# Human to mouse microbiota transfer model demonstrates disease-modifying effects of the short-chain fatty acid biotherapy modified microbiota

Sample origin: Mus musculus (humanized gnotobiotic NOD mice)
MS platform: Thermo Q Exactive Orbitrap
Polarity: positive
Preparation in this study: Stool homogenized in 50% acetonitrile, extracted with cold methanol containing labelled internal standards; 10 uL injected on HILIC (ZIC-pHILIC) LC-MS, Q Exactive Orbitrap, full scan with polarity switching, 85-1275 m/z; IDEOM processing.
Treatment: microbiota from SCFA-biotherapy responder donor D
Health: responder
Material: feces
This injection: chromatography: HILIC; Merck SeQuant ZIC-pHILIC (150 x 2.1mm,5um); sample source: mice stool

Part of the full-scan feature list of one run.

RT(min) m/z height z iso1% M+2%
14.94 282.1090 1.9e6 - - -
14.94 432.2464 1.7e6 - - -
14.94 148.0731 1.6e6 - - -
14.94 434.2170 1.2e6 - - -
14.96 176.1036 1.5e6 - - -
14.96 343.1982 1.2e6 - - -
14.96 158.0452 9.3e5 - - -
14.97 369.2138 2.0e6 - - -
14.97 361.1729 1.7e6 - - -
14.97 160.1084 1.1e6 - - -
14.99 176.0559 3.5e6 - - -
14.99 332.1821 1.4e6 - - -
15.00 131.0535 3.6e6 - - -
15.00 206.0454 2.7e6 - - -
15.00 358.1692 1.5e6 - - -
15.00 310.1139 1.5e6 - - -
15.00 466.2306 1.4e6 - - -
15.00 375.1882 1.0e6 - - -
15.02 216.0983 1.8e6 - - -
15.02 304.1870 1.5e6 - - -
15.02 264.0484 1.1e6 - - -
15.02 358.2094 9.4e5 - - -
15.03 132.0658 4.6e6 - - -
15.03 236.1245 2.7e6 - - -
15.03 283.1288 2.4e6 - - -
15.03 169.0588 2.3e6 - - -
15.03 316.1874 1.8e6 - - -
15.03 295.1389 1.5e6 - - -
15.03 404.1559 1.3e6 - - -
15.03 346.1346 9.8e5 - - -
15.03 383.2296 9.5e5 - - -
15.03 401.1931 9.3e5 - - -
15.03 272.1724 9.2e5 - - -
15.03 173.0926 9.1e5 - - -
15.05 188.0559 3.9e6 1 13 -
15.05 146.0926 3.3e6 - - -
15.05 142.0503 1.1e6 - - -
15.05 256.1181 1.0e6 - - -
15.05 307.1658 9.6e5 - - -
15.06 153.0842 9.0e5 - - -
